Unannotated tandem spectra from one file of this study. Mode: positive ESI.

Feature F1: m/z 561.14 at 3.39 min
400.293 114
428.310 101
432.316 113
445.244 85
446.376 243
524.213 148
542.304 685
543.374 999
544.366 185
551.135 337

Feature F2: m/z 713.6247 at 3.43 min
438.322 218
527.371 432
567.370 247
657.391 254
670.411 282
671.445 519
696.369 999
697.390 966
698.425 721
705.237 405

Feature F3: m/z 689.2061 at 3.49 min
347.175 369
365.173 286
467.293 64
509.205 731
510.201 138
527.265 999
528.382 186
629.264 604
630.373 127
671.299 164

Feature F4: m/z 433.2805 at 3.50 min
207.147 93
228.125 999
263.166 88
359.251 237
365.228 207
387.154 159
414.263 229
415.206 299
416.198 138
417.190 114

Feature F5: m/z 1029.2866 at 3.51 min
687.081 48
705.217 150
849.296 150
867.246 481
868.359 57
909.292 52
969.257 999
970.326 180
1010.401 47
1011.320 164

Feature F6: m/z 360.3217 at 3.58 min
179.193 239
213.071 315
227.187 400
229.154 270
270.172 179
315.208 195
324.913 999
341.257 808
342.242 940
343.202 514

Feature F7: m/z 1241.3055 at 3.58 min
429.183 115
691.237 109
692.384 29
763.195 53
835.290 999
836.304 331
1097.296 82
1098.254 32
1169.245 56
1170.437 27

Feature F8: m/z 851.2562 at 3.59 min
347.146 180
509.262 510
527.244 619
671.286 598
689.237 999
690.301 107
731.271 81
791.283 911
792.339 120
833.338 122

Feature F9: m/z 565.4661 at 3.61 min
403.246 144
451.183 156
521.305 208
546.251 824
547.326 999
548.328 968
549.430 157
555.618 554
556.364 208
557.145 143

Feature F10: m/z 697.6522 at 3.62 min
354.250 159
445.198 128
527.269 999
528.259 189
652.410 120
653.459 387
655.432 200
678.320 685
679.357 488
680.332 482

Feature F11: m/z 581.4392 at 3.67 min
418.388 187
419.274 165
536.288 202
537.278 153
562.309 935
563.328 999
564.287 403
565.340 214
571.578 243
572.495 220

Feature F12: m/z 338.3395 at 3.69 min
163.154 59
206.224 143
226.259 68
240.291 67
247.253 55
254.318 78
303.365 898
319.141 139
320.215 152
321.341 999

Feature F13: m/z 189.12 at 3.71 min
124.088 10
129.034 999
130.118 146
143.188 80
146.051 40
147.036 11
154.197 239
165.042 11

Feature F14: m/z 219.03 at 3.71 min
148.116 125
172.157 83
173.133 299
174.209 102
175.114 492
176.181 83
182.108 70
200.139 952
201.148 999
202.095 93

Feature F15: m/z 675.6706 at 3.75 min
338.340 379
467.028 213
533.532 294
546.203 166
630.469 264
631.372 298
639.377 192
656.449 978
657.337 999
658.374 561

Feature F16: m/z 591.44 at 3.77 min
249.197 158
365.069 189
428.329 160
546.271 221
547.233 191
572.298 931
573.292 999
574.268 364
581.289 240
582.128 308

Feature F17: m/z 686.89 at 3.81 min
515.272 238
564.165 470
621.226 296
642.419 421
643.405 679
650.323 196
667.418 847
668.435 999
669.405 553
676.605 191

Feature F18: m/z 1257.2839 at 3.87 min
691.187 271
835.269 999
851.516 401
853.422 650
997.023 378
1097.350 611
1098.451 569
1159.218 283
1160.343 325
1240.298 348

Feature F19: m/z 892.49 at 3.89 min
509.361 414
569.194 435
609.403 999
671.369 501
731.312 801
776.558 307
833.351 583
873.351 982
874.416 814
875.430 844

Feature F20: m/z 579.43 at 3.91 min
416.347 185
417.217 179
488.135 181
542.219 164
543.339 160
560.287 999
561.242 930
562.305 402
569.262 199
570.151 286

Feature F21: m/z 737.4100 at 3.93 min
511.602 140
589.283 165
607.526 209
609.121 141
622.428 151
692.428 370
715.597 174
718.297 999
719.377 554
727.761 159

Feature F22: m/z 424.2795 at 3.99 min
237.149 999
265.228 293
266.251 462
310.248 200
365.191 270
405.188 588
406.216 637
407.256 286
414.688 190
415.512 321

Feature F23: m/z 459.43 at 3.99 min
245.249 145
296.260 153
423.445 142
435.990 249
436.913 234
440.260 663
441.223 656
442.215 286
449.677 999
450.471 592

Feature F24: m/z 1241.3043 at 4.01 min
429.240 121
691.275 106
692.271 46
835.260 999
836.294 548
837.245 154
1097.283 74
1098.349 52
1169.248 53
1170.364 42

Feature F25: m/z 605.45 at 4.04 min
353.040 191
434.157 214
442.373 167
515.299 191
560.333 189
586.312 999
587.299 891
588.361 496
595.596 309
596.572 199

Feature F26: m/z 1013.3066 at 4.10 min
509.200 401
527.185 239
671.326 481
689.265 679
690.360 171
833.288 525
851.317 923
852.376 266
953.371 999
954.363 407

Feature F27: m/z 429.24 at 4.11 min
203.110 320
229.201 153
249.236 199
266.118 250
268.202 148
339.266 240
410.248 738
411.248 999
412.249 348
420.319 401

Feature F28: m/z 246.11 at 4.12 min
86.088 818
147.189 158
148.156 122
186.164 156
199.152 271
200.198 335
227.129 602
228.159 999
229.142 769
236.928 282

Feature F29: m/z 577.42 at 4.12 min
396.211 250
414.324 170
447.319 147
532.303 148
540.227 150
558.241 999
559.253 822
560.168 395
567.653 378
568.712 244

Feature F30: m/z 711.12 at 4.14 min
596.420 239
621.228 614
665.411 232
666.346 241
667.401 390
691.326 709
692.332 999
693.353 969
694.322 271
700.722 320

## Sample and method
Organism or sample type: Bacillus
MS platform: LTQ FT
Method: nanoDESI LTQ FT
Material: bacterial colony
Project: MS/MS networking guided analysis of molecule and gene cluster families - Figure 1
